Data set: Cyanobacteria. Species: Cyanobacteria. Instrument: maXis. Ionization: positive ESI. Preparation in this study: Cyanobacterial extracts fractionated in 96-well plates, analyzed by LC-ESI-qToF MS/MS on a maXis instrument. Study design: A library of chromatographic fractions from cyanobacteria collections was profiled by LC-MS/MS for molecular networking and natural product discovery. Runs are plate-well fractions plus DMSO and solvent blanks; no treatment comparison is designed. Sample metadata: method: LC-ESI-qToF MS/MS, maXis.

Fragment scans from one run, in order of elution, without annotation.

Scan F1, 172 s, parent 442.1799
221.082 20
222.115 20
231.025 20
232.135 29
251.088 19
262.145 18
294.130 48
304.152 39
334.167 19
362.196 100
362.971 18
363.197 21
376.210 18
384.153 22
388.119 22
388.186 19
396.227 19
409.663 19

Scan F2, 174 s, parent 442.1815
96.078 21
105.068 20
175.080 24
195.094 22
222.116 23
232.135 45
237.072 21
239.090 21
251.126 25
292.079 23
304.153 24
305.103 21
308.191 25
321.139 28
362.197 100
363.204 33
381.160 28
440.123 25

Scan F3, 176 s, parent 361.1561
134.925 52
137.057 57
159.080 67
161.060 66
183.109 67
189.114 75
229.080 67
237.054 65
283.120 62
289.145 55
291.197 100
299.180 53
303.212 97
309.153 54
309.198 57
315.159 63
345.097 68
359.233 71

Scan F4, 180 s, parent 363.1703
162.114 24
191.149 23
195.132 11
207.145 11
219.183 11
229.123 11
233.114 11
261.180 17
303.207 26
304.208 10
317.138 20
318.204 13
327.157 13
345.169 28
347.182 13
361.097 13
361.163 100
361.244 13

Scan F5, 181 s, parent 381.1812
123.045 9
153.052 11
177.088 10
209.113 10
219.099 10
221.081 15
223.094 14
261.110 17
305.134 10
333.131 14
335.149 18
337.163 18
343.161 15
345.169 11
361.161 16
363.176 16
364.180 9
379.173 100

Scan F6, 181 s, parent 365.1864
158.142 17
175.104 15
185.116 20
191.153 21
205.083 22
225.122 19
245.114 16
262.180 23
309.098 16
317.135 27
319.147 18
327.157 26
332.187 15
334.173 17
347.182 22
349.197 22
363.179 100
363.265 21

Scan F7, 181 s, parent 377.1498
109.065 37
109.115 39
133.084 39
161.094 71
165.048 55
179.063 53
192.114 40
219.099 48
259.096 59
261.110 100
273.114 71
305.138 39
333.134 57
342.187 39
345.165 41
357.179 47
359.151 41
361.154 40

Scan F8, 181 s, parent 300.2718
96.099 58
121.067 72
140.142 51
145.969 64
147.082 60
155.034 100
165.021 53
181.096 52
195.113 57
200.119 57
227.105 59
235.168 92
245.120 59
257.248 72
269.116 57
275.197 58
281.196 65
285.081 62

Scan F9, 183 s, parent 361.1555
145.064 49
148.112 49
153.089 55
162.113 59
175.081 45
188.140 48
191.152 100
193.120 57
219.142 60
232.187 44
251.161 47
260.164 49
303.201 57
309.203 63
315.159 60
317.135 61
343.150 64
359.150 90

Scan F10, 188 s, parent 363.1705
93.072 12
109.064 14
121.068 12
171.107 21
191.155 31
205.084 34
245.114 22
251.165 15
273.184 12
291.192 13
303.200 15
309.206 28
317.136 46
318.142 17
319.153 25
345.169 29
347.185 24
361.163 100

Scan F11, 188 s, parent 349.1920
135.115 9
139.036 8
143.084 14
161.102 8
179.058 9
179.114 10
184.092 9
199.064 8
199.117 14
203.132 11
234.984 9
248.161 9
286.187 8
311.154 9
331.147 9
334.206 16
347.142 12
347.181 100

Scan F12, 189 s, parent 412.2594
105.070 26
128.065 26
149.056 26
154.079 25
169.097 35
170.104 44
195.100 27
202.063 25
216.993 29
219.099 47
234.195 27
282.142 27
293.137 30
315.111 27
318.166 28
323.143 25
331.165 25
410.249 100

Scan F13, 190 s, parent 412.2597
121.064 41
149.100 51
168.085 40
168.142 46
179.066 40
180.019 48
193.084 46
201.073 89
219.096 89
232.107 40
234.181 100
235.182 44
271.085 40
298.190 50
333.182 41
368.162 46
386.956 44
410.252 96

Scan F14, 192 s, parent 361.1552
106.078 28
135.091 30
153.091 28
166.063 38
179.068 34
191.110 28
212.206 31
234.051 37
245.117 100
287.159 51
291.196 29
301.174 65
315.133 43
317.139 100
318.137 30
342.198 37
359.148 48
359.208 35

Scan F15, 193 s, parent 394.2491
165.053 73
173.055 39
179.030 39
183.063 63
205.081 48
206.094 32
219.098 100
221.079 32
234.185 69
247.092 32
277.102 49
291.122 53
292.126 32
303.114 47
349.127 34
361.164 63
363.187 32
392.200 37

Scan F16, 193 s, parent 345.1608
114.064 71
115.053 63
135.112 75
145.068 68
155.074 80
156.094 78
159.077 100
170.070 63
195.111 63
217.965 68
247.090 91
255.094 64
256.182 74
257.104 68
267.114 66
285.118 87
315.182 71
329.173 83

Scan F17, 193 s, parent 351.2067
136.074 14
142.094 14
162.129 14
165.131 14
167.114 17
174.100 14
200.093 15
215.144 15
228.061 16
273.111 15
285.147 23
287.164 21
303.120 31
303.157 15
316.192 26
317.188 14
349.164 58
349.197 100

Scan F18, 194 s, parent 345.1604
91.057 70
133.105 85
135.082 76
142.976 61
145.111 71
169.101 67
191.069 59
203.106 62
211.059 71
211.108 67
213.126 64
251.095 84
265.146 87
274.082 68
295.090 66
301.185 61
327.160 74
343.147 100

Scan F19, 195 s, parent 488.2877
123.980 56
141.957 67
169.072 57
196.093 54
229.067 55
233.093 65
263.051 56
263.106 48
293.066 48
300.120 55
340.161 53
346.063 57
389.167 54
413.268 100
479.216 48
486.204 73
486.296 56
486.353 64

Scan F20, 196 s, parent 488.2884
131.039 49
177.111 57
179.124 49
212.119 55
212.142 56
233.139 57
235.079 59
251.136 69
261.109 54
291.131 83
337.169 53
343.156 53
379.181 54
406.182 51
413.266 100
414.264 53
470.289 63
471.308 52

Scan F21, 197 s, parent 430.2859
80.063 14
135.117 13
148.078 11
166.097 11
175.987 11
212.202 65
223.084 11
228.103 11
234.182 17
241.079 11
264.089 15
289.182 14
325.137 11
330.116 13
364.244 100
383.156 16
412.289 40
428.264 35

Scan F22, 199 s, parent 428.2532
135.045 15
153.050 13
173.986 12
189.053 9
193.087 9
211.076 9
212.197 12
234.183 39
290.127 10
321.230 9
347.182 14
348.184 12
349.195 12
364.247 87
365.249 18
384.111 10
426.257 11
428.259 100

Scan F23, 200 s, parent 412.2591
122.077 5
195.096 5
199.057 6
213.068 5
229.018 4
234.181 23
235.188 9
285.147 4
333.072 4
335.176 4
340.187 4
364.245 20
365.247 7
392.245 4
393.248 6
394.255 15
395.257 5
410.251 100

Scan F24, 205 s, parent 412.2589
142.088 3
199.056 4
201.073 4
212.199 10
216.094 3
224.129 6
234.182 12
261.180 4
275.168 4
285.141 3
357.199 3
364.247 10
375.658 3
392.243 4
394.258 5
404.031 3
409.221 7
410.251 100

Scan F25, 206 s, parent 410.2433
143.091 23
158.997 18
199.060 32
207.095 26
225.137 18
234.184 100
263.084 21
293.793 18
309.020 17
313.184 19
314.227 23
323.163 19
333.205 22
364.247 42
392.245 24
394.261 26
407.195 23
408.236 78

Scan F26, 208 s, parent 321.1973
105.070 69
135.080 59
149.099 50
157.102 59
163.114 72
177.090 69
177.126 51
179.111 51
184.127 52
193.114 61
199.165 52
231.101 55
247.133 88
265.145 100
269.149 64
287.170 90
305.180 65
319.150 57

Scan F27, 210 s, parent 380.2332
105.072 38
135.081 37
179.066 81
185.011 42
189.098 38
199.031 35
205.087 39
207.099 100
225.067 48
234.182 32
265.148 36
267.124 41
302.674 33
335.145 34
353.127 34
365.199 40
378.225 64
378.252 62

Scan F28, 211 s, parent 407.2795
108.043 43
151.072 43
163.007 46
195.041 45
196.093 100
199.053 47
223.149 45
231.140 44
234.182 64
241.113 49
247.089 46
256.141 48
260.190 46
349.165 54
350.223 46
380.142 47
404.215 49
405.190 86

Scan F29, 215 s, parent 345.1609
69.097 43
107.051 43
163.081 45
165.053 100
187.072 58
192.078 47
205.087 58
211.146 43
219.151 45
220.112 52
227.106 44
228.064 49
260.141 46
270.113 71
271.135 75
291.198 46
330.185 58
343.196 47

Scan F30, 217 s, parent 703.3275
165.050 10
205.085 10
207.099 6
245.115 4
299.127 3
317.136 10
319.157 4
347.185 3
363.178 100
364.180 17
365.192 34
366.193 6
380.241 4

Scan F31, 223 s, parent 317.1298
101.059 65
117.074 63
139.095 57
151.065 61
153.033 58
157.105 100
163.111 67
179.044 63
180.976 57
181.104 59
195.116 66
207.099 59
223.149 56
242.149 62
251.180 67
300.210 57
308.184 67
315.194 78

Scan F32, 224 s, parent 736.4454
365.194 3
376.245 10
394.257 100
395.259 27
396.259 5

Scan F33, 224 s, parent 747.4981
376.246 30
377.247 6
392.241 3
394.256 100
395.260 24
396.257 8

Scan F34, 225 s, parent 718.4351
347.184 5
354.258 6
363.142 4
363.174 5
364.247 5
365.191 9
376.246 41
377.248 14
378.253 3
394.257 100
395.260 21
396.259 6

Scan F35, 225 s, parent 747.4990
376.246 14
377.247 5
394.257 100
395.259 24

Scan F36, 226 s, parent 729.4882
363.176 3
376.245 100
377.249 18
378.254 4
387.173 9
389.191 3
394.256 38

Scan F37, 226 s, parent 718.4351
234.180 3
237.075 3
347.181 5
348.186 4
349.200 3
350.224 5
351.220 3
364.246 11
365.197 10
368.246 6
371.186 3
373.197 6
376.245 75
377.246 14
394.257 100
395.259 31
396.230 3
396.258 9

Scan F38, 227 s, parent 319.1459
107.048 14
117.070 10
119.090 11
133.098 9
145.098 11
190.094 10
191.114 12
207.101 58
220.121 11
221.111 10
231.055 15
234.183 12
242.156 16
299.200 22
300.195 13
303.158 11
317.173 48
319.150 100

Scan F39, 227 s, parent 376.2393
156.104 21
157.102 24
159.029 14
159.077 17
181.085 13
195.102 16
213.204 31
234.185 25
247.090 15
263.226 14
265.008 15
287.158 14
332.155 13
337.255 21
354.259 18
355.266 100
356.268 54
374.198 21

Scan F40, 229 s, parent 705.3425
149.060 7
173.021 7
195.099 10
205.084 12
207.098 14
279.125 10
319.152 15
330.184 7
331.187 9
363.178 43
364.185 15
365.194 100
366.196 17
367.203 8
376.244 8
381.157 12
394.255 48
395.257 12

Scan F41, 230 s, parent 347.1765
159.076 10
187.072 37
207.097 13
212.201 38
213.211 15
245.116 10
247.128 16
259.094 25
260.138 11
261.150 11
270.122 10
299.126 25
301.140 67
302.143 23
315.192 13
331.188 15
345.166 28
347.181 100

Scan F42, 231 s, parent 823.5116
135.084 5
193.047 5
199.033 5
233.038 5
234.180 8
235.183 5
241.070 7
289.191 6
312.130 6
315.222 6
354.274 5
376.267 5
394.256 56
395.259 10
452.262 100
453.262 22
454.274 14
456.232 10

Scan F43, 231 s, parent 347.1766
101.058 21
105.069 13
143.071 14
166.096 12
187.073 26
206.096 12
207.097 20
212.202 32
213.201 15
260.140 22
261.112 15
299.123 15
300.131 20
301.140 100
302.142 18
329.100 13
331.186 16
345.166 38

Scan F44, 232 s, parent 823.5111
137.058 8
184.067 8
227.073 8
234.188 11
241.069 14
271.131 7
279.220 7
303.190 7
332.013 8
336.836 7
394.257 60
395.259 8
452.199 7
452.264 100
452.333 7
453.270 18
454.264 12
457.218 7

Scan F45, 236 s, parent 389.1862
151.037 12
158.071 14
167.066 9
175.074 12
190.099 13
191.068 100
205.081 36
212.201 40
213.204 9
231.099 51
245.116 66
246.116 9
285.148 32
325.141 18
326.141 9
343.151 56
344.154 11
355.262 9

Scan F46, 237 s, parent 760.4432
191.065 3
231.096 3
234.183 12
376.242 6
389.193 9
390.262 3
392.241 11
394.255 100
395.260 10

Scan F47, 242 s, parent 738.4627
169.048 9
183.060 9
191.031 7
234.184 15
235.194 7
364.248 36
365.197 12
367.209 95
368.209 20
369.212 10
371.186 7
376.247 21
382.261 27
390.203 10
394.256 100
395.199 7
395.258 30
396.267 13

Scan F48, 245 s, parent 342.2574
111.082 7
114.091 5
128.106 5
142.122 9
151.072 5
156.140 14
158.971 6
167.005 6
175.050 5
181.125 6
182.166 6
195.113 5
212.199 100
213.201 15
263.130 5
269.090 6
321.083 5
340.181 5

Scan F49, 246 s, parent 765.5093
194.999 11
234.186 12
346.241 11
364.249 36
365.253 12
376.247 53
377.247 19
378.260 27
382.258 13
389.194 14
394.256 100
395.258 18
410.249 61
411.250 13
412.212 11
412.254 18
413.256 14
765.518 12

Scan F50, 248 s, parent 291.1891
93.081 13
107.084 19
119.085 14
125.062 15
129.066 27
133.100 41
159.119 14
160.135 15
161.095 18
162.103 13
217.156 20
255.136 14
271.169 25
272.172 14
273.188 36
274.192 24
275.203 36
289.177 100

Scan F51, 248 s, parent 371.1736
107.085 8
115.097 5
128.106 5
142.126 8
155.094 8
156.071 5
156.102 20
174.112 25
181.160 8
212.202 20
213.202 11
217.125 5
247.096 9
325.137 11
354.266 100
355.265 24
356.266 5
369.211 6

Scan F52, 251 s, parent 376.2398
234.183 100
235.188 9
355.268 7
356.268 6

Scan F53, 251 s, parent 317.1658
105.068 47
119.088 53
128.069 60
142.071 54
149.032 62
153.092 56
158.080 56
162.104 52
167.114 51
183.122 48
184.124 52
190.070 52
200.136 49
208.169 53
219.139 49
252.235 100
300.211 71
315.191 63

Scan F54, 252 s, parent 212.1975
101.003 6
115.082 5
119.085 8
125.098 9
128.109 20
131.062 6
135.054 11
139.163 5
142.121 28
156.138 30
157.100 5
163.150 7
167.062 6
172.020 5
181.157 6
183.080 5
193.123 5
212.201 100

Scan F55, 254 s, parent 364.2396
143.092 25
148.124 25
178.093 25
187.076 27
203.108 25
205.121 26
207.097 80
219.014 38
221.116 48
226.980 32
234.184 41
263.119 41
278.109 26
290.173 29
319.146 45
331.190 41
333.202 100
349.198 31

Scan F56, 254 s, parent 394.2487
130.084 4
150.063 4
151.030 5
153.050 4
169.118 4
209.131 4
213.053 4
229.071 5
267.108 5
275.094 5
287.120 5
307.123 7
321.372 5
335.190 5
347.250 5
376.246 21
392.225 32
394.254 100

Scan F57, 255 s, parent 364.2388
95.048 16
151.035 17
161.061 15
163.004 15
195.102 26
205.121 15
207.100 100
217.037 15
221.117 24
234.178 34
261.145 16
274.164 19
278.286 15
332.186 19
333.201 83
346.204 17
350.289 17
354.260 18

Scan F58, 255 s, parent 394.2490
96.997 7
181.050 7
191.072 7
212.197 12
217.124 7
228.127 7
233.120 7
234.185 18
279.216 7
328.183 7
329.172 8
346.248 9
350.170 8
376.247 19
377.248 14
378.260 7
392.223 17
394.254 100

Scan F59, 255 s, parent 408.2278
105.074 41
136.088 33
143.102 30
195.110 42
209.045 33
210.074 100
212.205 35
218.117 36
234.182 62
234.240 39
255.096 47
285.147 31
330.184 38
331.190 41
359.687 35
364.251 40
371.265 41
379.238 34

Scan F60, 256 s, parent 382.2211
91.051 14
130.007 16
141.074 14
164.096 13
169.079 13
179.089 14
183.139 14
187.030 14
188.091 13
208.031 13
234.184 21
248.076 17
262.074 17
270.204 16
307.194 15
366.730 15
379.263 100
380.268 50

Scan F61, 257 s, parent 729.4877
234.184 9
376.248 100
377.250 27
378.261 16
379.265 3

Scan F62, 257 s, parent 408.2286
123.043 63
124.082 62
157.113 61
160.085 58
162.984 57
185.100 53
192.050 53
206.169 62
210.069 100
210.098 53
210.210 57
212.209 68
285.097 53
342.135 51
355.269 58
378.669 73
406.287 53
406.322 54

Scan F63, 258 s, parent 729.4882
234.183 20
235.186 3
376.247 100
377.250 18
378.260 28
379.265 7

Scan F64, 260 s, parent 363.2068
129.053 53
131.094 51
173.013 61
175.074 49
179.070 73
187.128 55
191.116 62
205.082 60
207.100 88
234.181 85
247.134 59
253.073 69
263.171 54
287.163 84
323.126 55
331.199 76
345.204 100
361.236 62

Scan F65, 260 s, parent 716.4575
234.181 3
355.209 4
357.200 8
361.249 3
363.214 7
364.247 6
365.241 4
375.221 7
376.246 100
377.249 25
378.258 7
379.189 9
381.227 27
394.264 4
479.726 4

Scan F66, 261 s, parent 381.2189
234.180 7
235.187 4
363.214 13
364.213 6
378.262 100
379.180 4
379.265 56

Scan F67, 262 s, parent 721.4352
363.212 17
364.217 4
365.194 4
367.209 4
376.244 4
377.248 6
379.188 7
381.225 100
382.228 20
383.230 6

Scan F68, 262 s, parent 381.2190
234.184 8
235.182 7
363.214 27
378.261 100
379.264 63

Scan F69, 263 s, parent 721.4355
363.214 19
364.216 4
365.189 6
367.206 3
376.242 9
377.247 4
379.185 7
381.224 100
382.227 25
383.233 5

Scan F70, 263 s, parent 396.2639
97.063 6
119.087 7
126.094 6
173.102 7
181.162 6
234.180 16
278.056 7
306.093 6
331.179 6
353.157 6
363.190 6
365.245 6
376.247 23
378.262 12
378.726 6
393.238 8
394.256 81
396.268 100

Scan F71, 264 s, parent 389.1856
136.048 11
142.030 11
142.084 58
143.088 24
143.107 12
154.087 11
170.082 100
171.084 20
188.090 57
189.095 17
190.097 14
191.068 16
205.085 13
212.202 28
262.112 15
263.090 19
343.149 13
355.180 17

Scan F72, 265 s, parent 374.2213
95.052 8
145.080 8
145.102 11
147.122 9
156.103 16
169.100 9
174.109 13
190.124 9
199.173 11
234.183 33
235.186 11
237.081 9
256.169 8
287.124 8
336.249 13
354.262 100
355.265 30
372.274 12

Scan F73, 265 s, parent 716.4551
234.183 8
301.138 5
336.240 5
360.256 7
363.203 7
364.240 10
374.228 12
376.246 100
377.247 20
378.260 7
379.174 7
380.195 5
381.226 14
392.242 6
393.185 6
408.244 9
433.223 6
437.196 30

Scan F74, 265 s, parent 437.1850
198.991 28
212.204 38
223.057 42
223.098 29
225.086 30
269.083 31
277.194 28
303.162 29
310.140 39
322.181 33
363.210 78
376.259 30
381.232 45
385.246 29
389.272 32
411.336 32
434.248 100
435.253 33
